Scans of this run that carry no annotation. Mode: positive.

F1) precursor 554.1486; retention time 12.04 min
-----
pk 167.054 1561
pk 223.063 9091
pk 224.066 2773
pk 225.043 9999
pk 226.044 1489
pk 227.034 1606
pk 266.997 1312
pk 268.979 1122
pk 281.049 1765
pk 283.036 1053
pk 285.009 4514
pk 286.010 1566
pk 299.059 9130
pk 300.062 3759
pk 303.017 1911
pk 355.068 7304
pk 356.073 3174
pk 357.068 1715
pk 359.033 627
pk 371.103 1269
pk 373.092 1174
pk 441.386 829
-----

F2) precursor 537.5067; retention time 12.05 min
-----
pk 254.247 597
pk 281.295 1446
pk 282.278 9999
pk 283.280 1509
pk 299.305 1155
-----

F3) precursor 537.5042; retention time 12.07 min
-----
pk 254.246 455
pk 281.297 1163
pk 282.279 9999
pk 283.283 1953
pk 299.307 1404
-----

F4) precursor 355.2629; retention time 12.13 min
-----
pk 95.086 6106
pk 107.084 7150
pk 109.102 9999
pk 111.082 6567
pk 112.080 5989
pk 171.113 6800
pk 182.092 4419
pk 185.103 5755
pk 188.082 4652
pk 189.129 6800
pk 195.100 7676
pk 223.094 7909
pk 235.118 4711
pk 236.114 4883
pk 237.105 4766
pk 273.275 6047
pk 288.235 4594
pk 293.177 4477
pk 295.214 4477
pk 311.201 9824
pk 312.179 9421
pk 319.296 4419
-----

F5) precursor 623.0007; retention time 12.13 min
-----
pk 247.930 666
pk 269.934 906
pk 289.948 856
pk 290.928 647
pk 331.951 1322
pk 333.952 666
pk 351.950 644
pk 353.957 771
pk 393.972 1584
pk 413.978 1683
pk 415.970 1454
pk 455.987 2305
pk 457.988 712
pk 475.993 3055
pk 477.989 4307
pk 478.974 980
pk 540.000 9999
pk 541.010 681
pk 558.016 4023
pk 619.435 1886
pk 620.438 1347
pk 621.440 921
-----

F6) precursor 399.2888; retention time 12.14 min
-----
pk 95.085 4247
pk 123.043 7898
pk 123.081 5149
pk 126.054 5248
pk 152.068 4350
pk 153.038 4698
pk 156.861 5897
pk 164.116 4300
pk 169.144 5347
pk 223.088 5099
pk 242.228 4950
pk 244.070 5198
pk 245.068 4300
pk 251.081 4797
pk 251.125 6497
pk 262.093 6248
pk 291.156 6348
pk 299.012 4850
pk 318.212 4450
pk 336.224 9999
pk 351.229 6798
pk 357.163 4900
-----

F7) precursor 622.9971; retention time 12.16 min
-----
pk 269.936 812
pk 274.934 662
pk 288.933 1003
pk 289.941 620
pk 331.955 1407
pk 351.964 1060
pk 352.944 686
pk 353.958 770
pk 393.978 2655
pk 395.963 832
pk 413.975 1378
pk 415.973 2621
pk 455.985 2108
pk 457.979 799
pk 475.993 1812
pk 477.987 3483
pk 478.995 662
pk 540.008 9999
pk 541.012 2184
pk 558.028 2938
pk 619.438 1272
pk 620.438 880
-----

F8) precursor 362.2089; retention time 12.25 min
-----
pk 96.997 2119
pk 105.036 2377
pk 107.047 2688
pk 134.061 2197
pk 135.076 2997
pk 157.100 3720
pk 159.119 2119
pk 165.090 2662
pk 180.062 4108
pk 219.216 2817
pk 239.147 2842
pk 264.060 2611
pk 265.177 9714
pk 298.198 2248
pk 304.134 2094
pk 315.276 9999
pk 316.292 3074
pk 320.219 2403
pk 326.254 2351
pk 343.276 2531
pk 360.130 2300
pk 360.369 2042
-----

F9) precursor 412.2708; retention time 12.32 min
-----
pk 376.317 9999
pk 377.321 1972
-----

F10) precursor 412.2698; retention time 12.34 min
-----
pk 209.074 954
pk 376.315 9999
pk 377.321 1744
pk 378.311 499
-----

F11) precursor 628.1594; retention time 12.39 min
-----
pk 133.084 1487
pk 167.055 1494
pk 223.063 4641
pk 224.063 1170
pk 225.043 4377
pk 227.019 921
pk 267.000 1193
pk 281.049 1468
pk 285.008 5024
pk 299.060 8813
pk 300.061 2008
pk 301.055 1460
pk 303.013 1143
pk 355.069 9999
pk 356.067 4211
pk 357.068 3747
pk 359.027 3193
pk 371.098 1676
pk 372.105 1128
pk 373.076 1974
pk 429.086 1075
pk 559.524 1351
-----

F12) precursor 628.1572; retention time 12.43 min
-----
pk 167.055 1330
pk 223.063 5688
pk 224.064 1262
pk 225.042 3894
pk 226.042 828
pk 266.999 1141
pk 281.048 1058
pk 285.009 3942
pk 286.010 1047
pk 299.061 6337
pk 300.061 1706
pk 301.059 1011
pk 303.019 1291
pk 341.019 675
pk 355.069 9999
pk 356.069 3503
pk 357.066 1900
pk 359.029 3327
pk 360.029 1045
pk 371.100 1709
pk 373.082 1083
pk 429.088 837
-----

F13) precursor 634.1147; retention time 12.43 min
-----
pk 223.060 5502
pk 224.064 3979
pk 225.053 4412
pk 226.059 3723
pk 283.050 3020
pk 285.007 3569
pk 286.006 2647
pk 287.008 5046
pk 299.065 3783
pk 300.063 4712
pk 301.060 6949
pk 302.059 2832
pk 305.016 2523
pk 355.071 2385
pk 356.063 4958
pk 357.069 9999
pk 358.065 7234
pk 359.067 6165
pk 361.024 3175
pk 362.030 3979
pk 375.090 2151
pk 376.078 2122
-----

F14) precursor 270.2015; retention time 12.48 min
-----
pk 98.060 878
pk 126.088 1022
pk 140.108 2308
pk 167.116 2695
pk 168.100 3459
pk 169.092 556
pk 179.115 422
pk 207.148 2140
pk 224.124 647
pk 225.158 9999
pk 226.154 2505
pk 227.159 681
pk 230.144 500
-----

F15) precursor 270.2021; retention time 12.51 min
-----
pk 108.083 475
pk 126.073 410
pk 126.090 737
pk 140.106 934
pk 141.114 568
pk 167.116 2807
pk 168.102 2910
pk 169.078 561
pk 207.150 2068
pk 208.152 1074
pk 210.103 532
pk 225.157 9999
pk 226.159 2041
-----

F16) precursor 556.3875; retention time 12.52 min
-----
pk 111.086 501
pk 119.084 505
pk 123.028 462
pk 127.079 453
pk 135.117 746
pk 136.061 9999
pk 137.063 945
pk 140.098 462
pk 148.069 815
pk 175.145 501
pk 184.060 565
pk 204.120 798
pk 223.065 1019
pk 235.034 449
pk 294.235 440
pk 300.056 557
pk 443.397 2688
pk 461.414 803
pk 471.350 850
pk 488.357 7485
pk 489.362 2671
pk 500.358 608
-----

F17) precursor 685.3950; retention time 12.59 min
-----
pk 97.066 4649
pk 192.071 4506
pk 195.173 5539
pk 222.165 4789
pk 251.140 9763
pk 253.138 4506
pk 264.108 5257
pk 267.125 6290
pk 277.158 5117
pk 321.232 5164
pk 324.146 4695
pk 359.037 4649
pk 377.198 4413
pk 399.277 6197
pk 441.204 4602
pk 469.059 5210
pk 496.262 9999
pk 553.328 9248
pk 560.521 6947
pk 609.407 7840
pk 627.518 4789
pk 682.268 7462
-----

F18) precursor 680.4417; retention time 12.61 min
-----
pk 174.084 653
pk 198.004 607
pk 217.094 601
pk 383.147 636
pk 439.202 3589
pk 440.198 925
pk 495.274 7094
pk 496.276 3266
pk 551.254 1219
pk 551.328 9999
pk 552.334 3816
pk 553.341 1167
pk 559.534 769
pk 591.280 711
pk 607.396 9364
pk 608.393 3191
pk 609.418 879
pk 663.459 4404
pk 664.402 665
pk 664.454 2109
pk 677.485 1243
pk 678.481 705
-----

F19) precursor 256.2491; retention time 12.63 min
-----
pk 95.084 3672
pk 102.090 7261
pk 116.105 3223
pk 130.067 4243
pk 135.112 3059
pk 144.146 4610
pk 147.077 4040
pk 149.128 4407
pk 154.086 6856
pk 164.109 3917
pk 167.070 3794
pk 171.073 3346
pk 181.103 3182
pk 182.085 3264
pk 188.123 2857
pk 198.107 3549
pk 201.095 3549
pk 210.111 7468
pk 212.129 9999
pk 214.128 3997
pk 228.233 3182
pk 232.198 3223
-----

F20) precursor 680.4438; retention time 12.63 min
-----
pk 235.091 525
pk 383.145 914
pk 439.201 2783
pk 440.215 704
pk 495.264 8305
pk 496.269 1471
pk 497.274 823
pk 551.326 9999
pk 552.327 3044
pk 553.335 925
pk 607.392 6103
pk 608.401 2052
pk 609.393 730
pk 663.452 3452
pk 664.453 1118
pk 665.461 529
pk 677.433 435
-----

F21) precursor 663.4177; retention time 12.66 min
-----
pk 136.061 718
pk 191.145 684
pk 229.069 724
pk 239.135 638
pk 245.143 611
pk 251.126 764
pk 336.247 704
pk 383.142 844
pk 399.285 810
pk 413.243 665
pk 435.185 618
pk 439.200 3222
pk 440.204 910
pk 456.285 625
pk 491.297 718
pk 495.264 9999
pk 496.269 3091
pk 551.323 6830
pk 552.330 950
pk 607.387 1675
pk 608.388 997
pk 661.447 684
-----

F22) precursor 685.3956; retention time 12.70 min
-----
pk 177.091 3512
pk 210.082 3109
pk 212.106 4046
pk 225.039 4614
pk 237.112 3845
pk 267.118 2942
pk 359.180 6721
pk 386.223 4682
pk 440.206 4281
pk 441.192 2942
pk 495.269 2877
pk 496.272 9999
pk 497.284 7090
pk 510.825 2909
pk 553.334 4046
pk 589.317 2942
pk 597.325 3209
pk 608.423 4614
pk 609.395 7387
pk 615.603 4916
pk 682.284 3878
pk 683.416 4213
-----

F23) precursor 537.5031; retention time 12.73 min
-----
pk 281.294 1616
pk 282.277 9999
pk 283.278 1283
pk 299.309 1733
pk 310.311 608
-----

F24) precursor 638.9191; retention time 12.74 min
-----
pk 114.062 3601
pk 117.089 6703
pk 137.101 4367
pk 163.110 5248
pk 175.106 4253
pk 175.130 8734
pk 186.122 9999
pk 195.100 3984
pk 222.121 3486
pk 233.175 4941
pk 291.212 6894
pk 292.266 3945
pk 303.063 3908
pk 310.302 4675
pk 311.184 3794
pk 313.200 6860
pk 334.281 3945
pk 345.145 4406
pk 372.234 3601
pk 429.173 3486
pk 578.331 3715
pk 637.296 4482
-----

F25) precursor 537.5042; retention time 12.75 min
-----
pk 254.246 516
pk 281.297 855
pk 282.279 9999
pk 283.284 1824
pk 283.324 424
pk 299.304 1468
pk 535.316 401
-----

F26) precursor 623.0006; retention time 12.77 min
-----
pk 125.990 702
pk 227.963 965
pk 247.928 1817
pk 287.949 1134
pk 289.943 789
pk 290.918 770
pk 311.940 721
pk 331.941 739
pk 349.962 1071
pk 351.964 796
pk 353.948 808
pk 393.961 2874
pk 415.967 3195
pk 455.978 2255
pk 457.981 714
pk 475.992 2537
pk 477.001 1253
pk 477.988 6948
pk 540.007 9999
pk 541.004 927
pk 558.022 4472
pk 621.414 1234
-----

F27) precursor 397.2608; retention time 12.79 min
-----
pk 109.092 400
pk 110.099 409
pk 126.096 738
pk 167.106 409
pk 181.082 409
pk 183.090 996
pk 196.134 434
pk 222.111 454
pk 251.120 413
pk 280.165 404
pk 291.169 488
pk 306.298 425
pk 336.170 475
pk 351.279 9999
pk 352.278 3823
pk 379.272 446
pk 380.279 1105
-----

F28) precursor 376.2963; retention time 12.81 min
-----
pk 134.094 1598
pk 155.940 1826
pk 177.012 1986
pk 179.061 1598
pk 193.135 1689
pk 227.181 9999
pk 273.207 1872
pk 274.107 1758
pk 285.182 1894
pk 318.210 1758
pk 328.181 2169
pk 329.170 1598
pk 331.230 1986
pk 344.197 1530
pk 373.219 2306
pk 374.190 2191
pk 374.237 1689
pk 374.287 1918
-----

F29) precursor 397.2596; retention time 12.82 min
-----
pk 112.077 507
pk 118.090 572
pk 135.118 463
pk 173.106 572
pk 177.163 423
pk 183.087 881
pk 185.106 433
pk 186.107 423
pk 209.071 418
pk 212.199 448
pk 227.046 537
pk 234.114 488
pk 279.190 582
pk 281.158 433
pk 291.160 627
pk 310.304 557
pk 351.279 9999
pk 351.342 413
pk 352.284 2224
pk 379.280 1378
pk 381.282 453
pk 395.249 587
-----

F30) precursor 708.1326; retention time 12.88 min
-----
pk 167.056 2389
pk 223.063 5852
pk 224.066 3837
pk 225.055 2384
pk 299.058 5011
pk 300.062 4324
pk 301.053 2675
pk 355.068 8612
pk 356.069 8029
pk 357.065 9999
pk 358.063 4324
pk 359.025 3415
pk 359.063 5313
pk 361.024 5737
pk 362.028 2280
pk 371.098 3815
pk 373.097 4933
pk 374.098 3572
pk 375.090 2588
pk 431.087 6800
pk 432.086 4464
pk 433.080 2319
-----

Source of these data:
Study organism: Colostethus panamansis
Mass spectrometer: maXis
Extract: ethyl acetate
Setting: ventral skin
Medium: R2A broth
Title: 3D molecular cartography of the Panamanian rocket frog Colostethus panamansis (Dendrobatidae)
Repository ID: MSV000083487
